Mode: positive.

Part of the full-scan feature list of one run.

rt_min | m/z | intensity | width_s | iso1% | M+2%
11.92 | 352.311 | 8.1e0 | 4 | - | -
11.92 | 242.891 | 5.1e0 | 3 | - | -
11.92 | 102.510 | 3.0e0 | 5 | - | -
11.92 | 111.116 | 2.0e0 | 6 | - | -
11.93 | 111.522 | 3.3e1 | 32 | - | -
11.93 | 454.378 | 2.4e1 | 4 | - | -
11.93 | 156.992 | 9.2e0 | 4 | - | -
11.93 | 110.519 | 8.1e0 | 9 | - | -
11.94 | 130.003 | 7.1e0 | 4 | - | -
11.94 | 145.930 | 6.5e0 | 4 | - | -
11.94 | 139.027 | 4.0e0 | 4 | - | -
11.94 | 204.977 | 2.0e0 | 3 | - | -
11.95 | 379.314 | 3.6e1 | 11 | - | -
11.95 | 381.340 | 1.1e1 | 6 | - | -
11.95 | 117.967 | 1.0e1 | 3 | - | -
11.95 | 441.360 | 9.1e0 | 5 | - | -
11.95 | 144.986 | 8.7e0 | 4 | - | -
11.95 | 580.303 | 8.1e0 | 5 | - | -
11.95 | 101.963 | 6.1e0 | 2 | - | -
11.95 | 309.214 | 3.0e0 | 4 | - | -
11.95 | 110.974 | 3.0e0 | 4 | - | -
11.96 | 433.245 | 1.2e1 | 5 | - | -
11.96 | 101.510 | 7.1e0 | 6 | - | -
11.97 | 522.296 | 2.0e1 | 5 | - | -
11.97 | 112.520 | 1.7e1 | 14 | - | -
11.97 | 125.965 | 5.1e0 | 6 | - | -
11.97 | 186.956 | 2.6e1 | 4 | - | -
11.97 | 178.997 | 5.1e0 | 3 | - | -
11.97 | 173.011 | 3.9e0 | 3 | - | -
11.98 | 111.985 | 1.2e1 | 9 | - | -
11.98 | 138.977 | 9.4e0 | 5 | - | -
11.98 | 102.125 | 2.9e0 | 3 | - | -
11.99 | 158.010 | 1.2e1 | 4 | - | -
11.99 | 110.521 | 7.1e0 | 6 | - | -
11.99 | 159.965 | 6.1e0 | 4 | - | -
11.99 | 166.983 | 3.0e0 | 5 | - | -
12.00 | 115.971 | 2.0e1 | 5 | - | -
12.00 | 113.013 | 1.5e1 | 5 | - | -
12.00 | 165.990 | 1.4e1 | 3 | - | -
12.00 | 146.987 | 5.1e0 | 6 | - | -
12.00 | 102.085 | 2.0e0 | 4 | - | -
12.01 | 101.014 | 9.1e0 | 3 | - | -
12.02 | 396.335 | 2.2e1 | 7 | - | -
12.02 | 402.307 | 1.4e1 | 3 | - | -
12.02 | 371.269 | 1.0e1 | 4 | - | -
12.02 | 109.521 | 7.1e0 | 3 | - | -
12.03 | 423.335 | 2.1e1 | 9 | - | -
12.03 | 102.128 | 5.1e0 | 3 | - | -
12.04 | 186.960 | 3.3e1 | 5 | - | -
12.04 | 533.381 | 7.1e0 | 8 | - | -
12.04 | 171.988 | 3.0e0 | 6 | - | -
12.05 | 113.017 | 2.0e1 | 6 | - | -
12.05 | 154.991 | 1.4e1 | 7 | - | -
12.05 | 169.983 | 7.1e0 | 4 | - | -
12.05 | 139.022 | 4.0e0 | 4 | - | -
12.06 | 154.988 | 1.5e1 | 5 | - | -
12.06 | 465.262 | 3.0e0 | 4 | - | -
12.07 | 110.019 | 3.3e1 | 25 | - | -
12.07 | 140.996 | 2.8e1 | 5 | - | -
12.07 | 349.311 | 1.0e1 | 3 | - | -
12.07 | 151.102 | 3.0e0 | 5 | - | -
12.08 | 440.356 | 2.3e1 | 6 | - | -
12.09 | 111.523 | 3.6e1 | 8 | - | -
12.09 | 424.365 | 2.0e1 | 5 | - | -
12.09 | 101.507 | 7.7e0 | 8 | - | -
12.09 | 142.960 | 5.2e0 | 4 | - | -
12.09 | 131.533 | 5.1e0 | 6 | - | -
12.10 | 468.394 | 1.3e1 | 5 | - | -
12.10 | 242.901 | 5.1e0 | 5 | - | -
12.11 | 380.343 | 2.8e1 | 5 | - | -
12.11 | 394.347 | 1.2e1 | 4 | - | -
12.11 | 153.954 | 7.1e0 | 4 | - | -
12.11 | 215.894 | 2.0e0 | 6 | - | -
12.12 | 102.017 | 7.1e0 | 3 | - | -
12.12 | 436.343 | 4.1e0 | 4 | - | -
12.13 | 572.432 | 4.1e0 | 4 | - | -
12.13 | 454.305 | 2.7e1 | 6 | - | -
12.13 | 130.969 | 1.9e1 | 5 | - | -
12.13 | 165.992 | 1.6e1 | 7 | - | -
12.14 | 401.290 | 3.7e1 | 6 | - | -
12.14 | 110.520 | 6.1e0 | 5 | - | -
12.15 | 113.965 | 3.8e1 | 8 | - | -
12.15 | 100.011 | 1.5e1 | 15 | - | -
12.15 | 142.985 | 8.1e0 | 5 | - | -
12.16 | 113.015 | 2.0e1 | 5 | - | -
12.16 | 528.418 | 1.1e1 | 4 | - | -
12.16 | 153.978 | 1.0e1 | 4 | - | -
12.16 | 130.014 | 7.1e0 | 4 | - | -
12.16 | 102.130 | 6.1e0 | 5 | - | -
12.17 | 380.337 | 3.6e1 | 7 | - | -
12.17 | 445.315 | 2.0e1 | 7 | - | -
12.17 | 144.983 | 9.3e0 | 4 | - | -
12.17 | 140.950 | 7.1e0 | 4 | - | -
12.18 | 241.895 | 1.9e1 | 4 | - | -
12.18 | 349.302 | 1.4e1 | 6 | - | -
12.18 | 102.032 | 7.1e0 | 3 | - | -
12.18 | 100.960 | 7.1e0 | 7 | - | -
12.18 | 111.983 | 6.4e0 | 4 | - | -
12.19 | 113.020 | 2.5e1 | 12 | - | -
12.19 | 128.954 | 2.3e1 | 9 | - | -
